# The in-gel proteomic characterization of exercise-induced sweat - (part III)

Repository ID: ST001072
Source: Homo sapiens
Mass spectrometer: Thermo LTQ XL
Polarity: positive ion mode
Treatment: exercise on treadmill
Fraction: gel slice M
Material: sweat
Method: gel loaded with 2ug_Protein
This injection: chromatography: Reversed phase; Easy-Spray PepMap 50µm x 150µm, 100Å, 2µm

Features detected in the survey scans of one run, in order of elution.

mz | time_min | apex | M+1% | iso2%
977.024 | 21.19 | 6.8e4 | - | -
435.073 | 21.19 | 5.8e4 | - | -
1045.561 | 21.31 | 9.3e5 | 48 | 14
523.284 | 21.31 | 3.8e5 | 46 | -
758.413 | 21.31 | 3.4e5 | 38 | -
932.478 | 21.31 | 2.2e5 | - | -
661.361 | 21.31 | 2.0e5 | 22 | -
858.135 | 21.31 | 1.9e5 | 34 | 36
379.711 | 21.31 | 1.6e5 | - | -
590.324 | 21.31 | 1.1e5 | - | -
572.997 | 21.31 | 1.1e5 | - | -
423.226 | 21.31 | 9.7e4 | - | -
403.047 | 21.31 | 6.7e4 | - | -
457.055 | 21.31 | 6.0e4 | - | -
993.047 | 21.31 | 5.8e4 | - | -
1278.186 | 21.31 | 5.4e4 | 62 | 59
841.108 | 21.42 | 3.6e5 | 34 | 38
556.969 | 21.42 | 1.3e5 | - | -
465.022 | 21.53 | 2.7e5 | 12 | 18
681.348 | 21.53 | 8.5e4 | - | -
383.007 | 21.53 | 5.1e4 | - | -
772.336 | 21.75 | 2.2e6 | 120 | -
713.326 | 21.75 | 7.2e5 | 48 | -
713.075 | 21.75 | 5.5e5 | 108 | -
1158.000 | 21.75 | 5.2e5 | 119 | -
679.639 | 21.75 | 4.6e5 | 101 | -
656.049 | 21.75 | 2.3e5 | - | -
755.837 | 21.75 | 2.2e5 | 73 | -
708.137 | 21.75 | 1.7e5 | 21 | 23
656.300 | 21.75 | 1.6e5 | - | -
686.155 | 21.75 | 1.5e5 | 24 | -
870.391 | 21.75 | 1.4e5 | 80 | -
834.871 | 21.75 | 1.4e5 | 97 | -
680.642 | 21.75 | 1.4e5 | - | -
1018.955 | 21.75 | 1.4e5 | 105 | -
655.798 | 21.75 | 1.2e5 | - | -
905.908 | 21.75 | 1.2e5 | 120 | -
576.228 | 21.75 | 1.1e5 | - | -
874.398 | 21.75 | 8.1e4 | - | -
1098.498 | 21.75 | 7.7e4 | - | -
1510.665 | 21.75 | 7.6e4 | - | -
760.393 | 21.75 | 6.9e4 | - | -
1169.985 | 21.75 | 6.8e4 | 112 | -
874.730 | 21.75 | 6.3e4 | - | -
369.176 | 21.75 | 6.1e4 | - | -
647.265 | 21.75 | 6.0e4 | - | -
505.191 | 21.75 | 5.9e4 | - | -
656.551 | 21.75 | 5.8e4 | - | -
791.858 | 21.75 | 5.4e4 | 49 | -
473.088 | 21.75 | 5.2e4 | - | -
601.788 | 21.87 | 1.8e6 | 64 | -
643.273 | 21.87 | 1.2e5 | 29 | -
742.341 | 21.87 | 1.1e5 | 37 | -
530.189 | 21.87 | 1.1e5 | - | -
674.973 | 21.87 | 7.5e4 | - | -
714.348 | 21.87 | 5.8e4 | - | -
777.008 | 22.00 | 3.4e5 | 107 | -
1165.009 | 22.00 | 7.9e4 | 122 | -
684.311 | 22.00 | 6.5e4 | 117 | -
678.779 | 22.13 | 5.0e6 | 68 | -
1356.552 | 22.13 | 9.6e5 | 68 | -
1092.442 | 22.13 | 4.7e5 | 47 | -
1021.405 | 22.13 | 3.1e5 | - | -
763.345 | 22.37 | 8.1e4 | - | -
685.787 | 22.49 | 4.8e5 | 61 | -
1370.568 | 22.49 | 8.5e4 | 70 | 22
579.807 | 22.60 | 2.5e6 | 59 | -
1158.608 | 22.60 | 1.8e6 | 59 | 20
943.518 | 22.60 | 1.4e6 | 51 | 14
472.262 | 22.60 | 9.9e5 | 49 | -
604.339 | 22.60 | 4.6e5 | 22 | -
717.423 | 22.60 | 4.3e5 | 32 | -
846.466 | 22.60 | 4.0e5 | 39 | 10
476.281 | 22.60 | 2.1e5 | 16 | -
598.781 | 22.60 | 1.6e5 | 74 | -
571.294 | 22.60 | 1.4e5 | 46 | -
590.798 | 22.60 | 1.1e5 | 60 | -
591.786 | 22.60 | 1.1e5 | 73 | -
512.257 | 22.60 | 9.1e4 | 52 | -
1068.528 | 22.60 | 8.9e4 | 41 | -
529.283 | 22.60 | 6.6e4 | 46 | -
587.313 | 22.60 | 6.4e4 | - | -
442.192 | 22.60 | 5.9e4 | - | -
828.455 | 22.60 | 5.3e4 | - | -
1182.563 | 22.60 | 5.0e4 | 61 | -
1180.590 | 22.60 | 4.9e4 | 83 | -
787.859 | 22.69 | 9.5e5 | - | -
787.609 | 22.69 | 9.0e5 | 58 | -
787.358 | 22.69 | 5.5e5 | 53 | -
724.114 | 22.92 | 1.0e5 | 26 | 23
1014.592 | 22.92 | 9.4e4 | - | -
702.132 | 22.92 | 8.9e4 | 23 | 26
777.007 | 22.92 | 7.8e4 | - | -
791.362 | 22.92 | 6.8e4 | - | -
1110.515 | 23.05 | 4.7e5 | 48 | 15
513.312 | 23.05 | 2.9e5 | 24 | -
628.339 | 23.05 | 1.1e5 | - | -
814.402 | 23.05 | 8.2e4 | - | -
842.507 | 23.67 | 3.5e6 | 45 | 12
672.402 | 23.67 | 2.2e6 | 35 | 7
472.286 | 23.67 | 1.8e6 | 23 | 3
816.366 | 23.67 | 1.2e6 | 10 | -
571.354 | 23.67 | 1.2e6 | 26 | 3
816.616 | 23.67 | 1.1e6 | - | -
421.757 | 23.67 | 7.7e5 | 43 | -
816.115 | 23.67 | 5.9e5 | 55 | -
816.867 | 23.67 | 5.7e5 | - | -
385.255 | 23.67 | 2.5e5 | 14 | -
412.752 | 23.67 | 2.0e5 | 34 | -
440.730 | 23.67 | 1.7e5 | 30 | -
725.428 | 23.67 | 1.6e5 | 26 | -
864.489 | 23.67 | 1.4e5 | 55 | -
359.192 | 23.67 | 1.2e5 | - | -
368.228 | 23.67 | 9.2e4 | 13 | -
363.218 | 23.67 | 7.3e4 | - | -
628.375 | 23.67 | 7.0e4 | - | -
654.391 | 23.67 | 6.8e4 | 43 | -
866.466 | 23.67 | 6.2e4 | 43 | -
432.749 | 23.67 | 5.7e4 | 54 | -
823.002 | 23.67 | 5.7e4 | 138 | -
689.770 | 23.67 | 5.4e4 | - | -
874.398 | 23.67 | 5.2e4 | - | -
846.878 | 23.67 | 5.1e4 | - | -
433.736 | 23.78 | 8.4e4 | 50 | -
847.129 | 23.78 | 5.8e4 | - | -
940.474 | 23.78 | 5.1e4 | 60 | -
820.370 | 23.78 | 4.9e4 | - | -
778.996 | 23.90 | 2.1e5 | - | -
865.134 | 23.90 | 1.7e5 | - | -
674.261 | 23.90 | 5.6e4 | - | -
428.765 | 24.03 | 2.7e5 | 39 | -
861.130 | 24.03 | 6.3e4 | - | -
865.385 | 24.03 | 6.1e4 | - | -
781.680 | 24.03 | 5.5e4 | 117 | -
391.723 | 24.03 | 5.5e4 | 25 | -
558.790 | 24.16 | 1.1e5 | - | -
782.438 | 24.16 | 8.8e4 | 37 | -
685.386 | 24.16 | 6.5e4 | - | -
733.386 | 24.41 | 5.3e6 | 39 | 9
755.368 | 24.41 | 4.9e5 | 35 | -
367.197 | 24.41 | 2.5e5 | 43 | -
771.332 | 24.41 | 2.4e5 | 38 | -
757.344 | 24.41 | 1.7e5 | - | -
377.144 | 24.41 | 1.7e5 | - | -
777.350 | 24.41 | 1.3e5 | - | -
357.249 | 24.41 | 1.2e5 | - | -
619.343 | 24.41 | 1.0e5 | - | -
879.177 | 24.41 | 1.0e5 | 37 | 25
609.338 | 24.41 | 7.2e4 | - | -
386.170 | 24.41 | 6.9e4 | - | -
743.439 | 24.52 | 2.3e6 | 37 | 8
435.772 | 24.52 | 6.2e5 | 42 | -
688.268 | 24.52 | 2.2e5 | - | -
901.160 | 24.52 | 7.9e4 | 48 | 27
771.433 | 24.52 | 6.7e4 | - | -
699.412 | 24.52 | 5.1e4 | 34 | -
558.288 | 24.63 | 1.2e6 | 26 | -
580.270 | 24.63 | 3.1e5 | 25 | -
390.238 | 24.63 | 3.1e5 | - | -
574.252 | 24.63 | 9.6e4 | - | -
536.306 | 24.73 | 4.2e6 | 29 | 5
856.628 | 24.73 | 3.5e5 | - | -
890.392 | 24.73 | 3.3e5 | - | -
890.141 | 24.73 | 2.4e5 | 74 | -
856.377 | 24.73 | 2.0e5 | - | -
423.222 | 24.73 | 1.8e5 | - | -
889.890 | 24.73 | 1.4e5 | 52 | -
834.128 | 24.73 | 9.9e4 | 97 | -
834.378 | 24.73 | 9.0e4 | 78 | -
787.106 | 24.73 | 7.1e4 | - | -
590.225 | 24.73 | 5.5e4 | - | -
857.132 | 24.83 | 1.0e7 | 65 | -
856.882 | 24.83 | 6.1e6 | 158 | -
787.609 | 24.83 | 2.4e6 | 53 | -
787.358 | 24.83 | 1.5e6 | 130 | -
822.415 | 24.83 | 1.1e6 | 90 | -
548.947 | 24.83 | 9.4e5 | - | -
1142.506 | 24.83 | 6.3e5 | - | -
874.396 | 24.83 | 5.7e5 | 12 | -
1142.840 | 24.83 | 5.5e5 | - | -
513.313 | 24.83 | 3.8e5 | 23 | -
926.752 | 24.83 | 2.7e5 | 142 | -
871.386 | 24.83 | 2.6e5 | 57 | -
816.366 | 24.83 | 2.2e5 | 58 | -
999.482 | 24.83 | 2.1e5 | 41 | -
950.431 | 24.83 | 1.8e5 | 176 | -
576.228 | 24.83 | 1.7e5 | - | -
647.265 | 24.83 | 1.7e5 | 31 | -
1128.525 | 24.83 | 1.7e5 | - | -
814.403 | 24.83 | 1.7e5 | 38 | -
816.115 | 24.83 | 1.6e5 | 128 | -
974.110 | 24.83 | 1.6e5 | 88 | -
505.191 | 24.83 | 1.5e5 | - | -
805.334 | 24.83 | 1.4e5 | 56 | -
1049.476 | 24.83 | 1.2e5 | 99 | -
898.410 | 24.83 | 1.2e5 | - | -
833.908 | 24.83 | 1.1e5 | - | -
369.176 | 24.83 | 1.1e5 | - | -
885.440 | 24.83 | 1.0e5 | - | -
1050.144 | 24.83 | 1.0e5 | 115 | -
734.298 | 24.83 | 9.7e4 | 23 | -
863.369 | 24.83 | 8.9e4 | - | -
928.088 | 24.83 | 7.7e4 | - | -
413.168 | 24.83 | 7.2e4 | - | -
456.207 | 24.83 | 6.8e4 | - | -
1105.509 | 24.83 | 6.7e4 | - | -
1713.759 | 24.83 | 6.6e4 | - | -
875.732 | 24.83 | 6.6e4 | - | -
1256.619 | 24.83 | 6.1e4 | 50 | -
853.129 | 24.83 | 6.0e4 | 55 | -
438.233 | 24.83 | 5.6e4 | - | -
975.447 | 24.83 | 5.5e4 | - | -
1262.568 | 24.83 | 5.5e4 | 86 | -
1155.492 | 24.83 | 5.2e4 | - | -
628.339 | 24.83 | 5.0e4 | - | -
860.886 | 24.93 | 2.7e6 | 5 | -
860.635 | 24.93 | 2.7e6 | 63 | -
860.385 | 24.93 | 1.5e6 | 64 | -
791.363 | 24.93 | 4.5e5 | - | -
791.614 | 24.93 | 3.4e5 | - | -
790.862 | 24.93 | 2.6e5 | 47 | -
871.135 | 24.93 | 1.6e5 | 55 | -
1146.843 | 24.93 | 8.9e4 | 133 | -
931.425 | 24.93 | 7.4e4 | - | -
1147.847 | 24.93 | 6.3e4 | - | -
955.771 | 24.93 | 5.6e4 | - | -
871.637 | 25.04 | 2.8e5 | - | -
874.890 | 25.04 | 5.9e4 | 113 | -
875.140 | 25.04 | 5.0e4 | - | -
628.821 | 25.15 | 2.6e5 | - | -
629.323 | 25.27 | 5.0e4 | - | -
854.872 | 25.40 | 6.4e4 | - | -
595.035 | 25.53 | 4.3e5 | 17 | -
573.054 | 25.53 | 3.8e5 | 15 | 20
597.020 | 25.53 | 1.3e5 | - | -
588.095 | 25.53 | 8.1e4 | 23 | -
566.113 | 25.53 | 4.9e4 | 24 | -
860.885 | 25.65 | 1.2e6 | - | -
790.862 | 25.65 | 1.6e5 | 145 | -
791.613 | 25.65 | 1.3e5 | - | -
1147.178 | 25.65 | 6.4e4 | - | -
864.389 | 25.78 | 1.9e5 | - | -
864.639 | 25.78 | 1.0e5 | - | -
863.888 | 25.78 | 9.2e4 | - | -
1014.451 | 25.78 | 4.8e4 | - | -
817.896 | 25.78 | 4.7e4 | 81 | -
849.125 | 25.91 | 3.5e5 | 70 | -
848.875 | 25.91 | 2.1e5 | 140 | -
688.385 | 26.04 | 8.6e4 | 29 | -
599.643 | 26.04 | 8.4e4 | - | -
872.384 | 26.04 | 4.8e4 | - | -
895.130 | 26.17 | 3.2e5 | 23 | -
894.879 | 26.17 | 1.8e5 | 74 | -
825.608 | 26.17 | 5.1e4 | - | -
825.858 | 26.17 | 5.0e4 | - | -
649.846 | 26.31 | 1.2e6 | 40 | -
649.595 | 26.31 | 7.5e5 | 110 | -
520.078 | 26.31 | 2.5e5 | - | -
520.278 | 26.31 | 1.8e5 | - | -
790.404 | 26.31 | 1.5e5 | - | -
1038.471 | 26.31 | 1.0e5 | 48 | -
520.479 | 26.31 | 9.2e4 | - | -
625.078 | 26.31 | 7.6e4 | - | -
519.738 | 26.31 | 6.4e4 | 41 | -
861.876 | 26.43 | 9.6e5 | 68 | -
861.625 | 26.43 | 5.4e5 | 166 | -
792.353 | 26.43 | 1.8e5 | 60 | -
792.102 | 26.43 | 9.1e4 | 153 | -
864.139 | 26.55 | 5.3e5 | 82 | -
863.888 | 26.55 | 3.9e5 | 145 | -
794.617 | 26.55 | 9.2e4 | 64 | -
794.366 | 26.55 | 7.2e4 | 99 | -
678.860 | 26.67 | 3.6e6 | 77 | -
1356.713 | 26.67 | 8.0e5 | 66 | 27
1028.539 | 26.67 | 6.3e5 | 54 | 16
929.470 | 26.67 | 5.7e5 | 44 | 13
1127.607 | 26.67 | 5.3e5 | 64 | 22
689.850 | 26.67 | 3.4e5 | 80 | -
858.433 | 26.67 | 3.2e5 | 41 | 15
697.833 | 26.67 | 2.3e5 | 70 | -
428.249 | 26.67 | 2.0e5 | 16 | -
690.835 | 26.67 | 1.7e5 | 63 | -
867.643 | 26.67 | 1.4e5 | 59 | -
700.841 | 26.67 | 1.4e5 | 115 | -
499.286 | 26.67 | 1.1e5 | 17 | -
867.893 | 26.67 | 9.5e4 | - | -
705.818 | 26.67 | 7.7e4 | 85 | -
1378.694 | 26.67 | 6.4e4 | 62 | -
423.259 | 26.67 | 5.9e4 | - | -
708.824 | 26.67 | 5.7e4 | 74 | -
670.848 | 26.67 | 4.9e4 | - | -
850.359 | 27.44 | 3.5e5 | 38 | 9
872.340 | 27.44 | 7.7e4 | 31 | -
624.993 | 27.44 | 5.3e4 | 94 | -
642.317 | 27.57 | 7.1e4 | - | -
663.334 | 27.71 | 2.4e5 | 20 | -
498.002 | 27.71 | 8.4e4 | - | -
625.815 | 27.85 | 1.1e5 | - | -
906.408 | 28.25 | 4.9e4 | - | -
730.384 | 28.63 | 2.7e6 | 73 | -
487.258 | 28.63 | 1.6e6 | 74 | -
485.270 | 28.63 | 7.0e5 | 20 | -
519.276 | 28.63 | 6.0e5 | 23 | -
747.386 | 28.63 | 5.3e5 | 36 | -
390.234 | 28.63 | 4.9e5 | 15 | -
828.408 | 28.63 | 4.5e5 | 35 | 10
414.233 | 28.63 | 4.1e5 | 16 | -
876.429 | 28.63 | 4.0e5 | 34 | 12
584.338 | 28.63 | 3.7e5 | 27 | -
673.842 | 28.63 | 2.6e5 | 62 | -
632.359 | 28.63 | 2.5e5 | 30 | -
741.374 | 28.63 | 2.1e5 | 74 | -
372.187 | 28.63 | 2.0e5 | - | -
443.260 | 28.63 | 1.5e5 | - | -
715.323 | 28.63 | 1.5e5 | - | -
414.707 | 28.63 | 1.4e5 | 36 | -
457.275 | 28.63 | 1.4e5 | - | -
1161.561 | 28.63 | 1.3e5 | 51 | -
358.160 | 28.63 | 1.2e5 | - | -
556.344 | 28.63 | 1.1e5 | 26 | -
742.359 | 28.63 | 1.1e5 | 77 | -
713.381 | 28.63 | 9.9e4 | - | -
749.357 | 28.63 | 9.5e4 | 101 | -
481.254 | 28.63 | 9.4e4 | 74 | -
501.265 | 28.63 | 9.3e4 | - | -
357.194 | 28.63 | 9.3e4 | 23 | -
471.256 | 28.63 | 6.1e4 | 33 | -
975.497 | 28.63 | 6.1e4 | - | -
396.223 | 28.63 | 6.0e4 | - | -
1460.763 | 28.63 | 5.7e4 | - | -
427.181 | 28.63 | 5.6e4 | - | -
438.718 | 28.63 | 5.5e4 | - | -
781.362 | 28.73 | 1.6e5 | 89 | -
914.404 | 28.86 | 6.4e4 | - | -
652.343 | 28.86 | 5.4e4 | 77 | -
745.385 | 29.24 | 3.5e5 | 40 | -
659.370 | 29.24 | 2.9e5 | 28 | -
745.339 | 29.24 | 6.4e4 | - | -
670.357 | 29.36 | 1.8e5 | 70 | -
600.870 | 29.50 | 4.9e4 | 70 | -
682.106 | 29.63 | 5.0e4 | 32 | 29
704.089 | 29.75 | 5.0e4 | 27 | 28
876.429 | 29.89 | 5.1e5 | 38 | -
1161.561 | 29.89 | 3.0e5 | 62 | 18
747.386 | 29.89 | 2.4e5 | 35 | 10
975.497 | 29.89 | 1.6e5 | - | -
647.322 | 29.89 | 8.6e4 | - | -
668.821 | 30.28 | 1.2e5 | 79 | -
656.304 | 30.54 | 5.3e4 | 71 | -
882.155 | 30.54 | 5.0e4 | - | -
734.396 | 30.80 | 3.9e5 | - | -
692.857 | 31.21 | 1.7e5 | 67 | -
848.662 | 31.35 | 1.5e5 | - | -
848.411 | 31.35 | 1.4e5 | - | -
816.733 | 31.49 | 9.7e4 | 118 | -
750.361 | 31.49 | 4.9e4 | - | -
793.378 | 31.49 | 4.8e4 | - | -
678.856 | 31.64 | 6.1e5 | 6 | -
822.408 | 31.64 | 3.1e5 | 38 | -
618.813 | 31.64 | 1.6e5 | 51 | -
679.357 | 31.64 | 1.4e5 | - | -
579.287 | 31.64 | 1.4e5 | 28 | -
563.788 | 31.64 | 7.1e4 | - | -
665.681 | 31.75 | 5.9e6 | 107 | -
741.434 | 31.75 | 1.9e6 | 32 | 7
791.902 | 31.75 | 1.2e6 | 77 | -
998.017 | 31.75 | 1.1e6 | 102 | -
711.886 | 31.75 | 1.1e6 | 68 | -
876.954 | 31.75 | 5.8e5 | 83 | -
854.518 | 31.75 | 4.1e5 | - | -
659.678 | 31.75 | 2.6e5 | 109 | -
953.587 | 31.75 | 2.3e5 | 58 | -
413.238 | 31.75 | 2.3e5 | - | -
470.186 | 31.75 | 2.2e5 | - | -
528.270 | 31.75 | 2.2e5 | 95 | -
1422.766 | 31.75 | 2.1e5 | 69 | -
1024.624 | 31.75 | 2.0e5 | - | -
367.233 | 31.75 | 1.8e5 | - | -
385.243 | 31.75 | 1.8e5 | - | -
573.268 | 31.75 | 1.6e5 | - | -
399.150 | 31.75 | 1.5e5 | - | -
531.298 | 31.75 | 1.4e5 | 19 | -
585.306 | 31.75 | 1.4e5 | - | -
569.255 | 31.75 | 1.3e5 | - | -
644.382 | 31.75 | 1.3e5 | - | -
395.228 | 31.75 | 1.3e5 | - | -
371.221 | 31.75 | 1.2e5 | 25 | -
724.408 | 31.75 | 1.2e5 | - | -
1042.447 | 31.75 | 1.1e5 | - | -
673.006 | 31.75 | 7.1e4 | 109 | -
1024.471 | 31.75 | 5.8e4 | 95 | -
545.274 | 31.75 | 5.6e4 | - | -
1009.008 | 31.84 | 2.3e5 | 111 | -
905.905 | 31.84 | 8.1e4 | 98 | -
622.666 | 31.84 | 7.3e4 | - | -
1017.992 | 31.84 | 5.7e4 | - | -
913.903 | 31.96 | 6.4e5 | 93 | -
670.353 | 31.96 | 2.9e5 | 107 | -
809.379 | 31.96 | 6.0e4 | - | -
731.396 | 32.08 | 2.2e6 | 115 | -
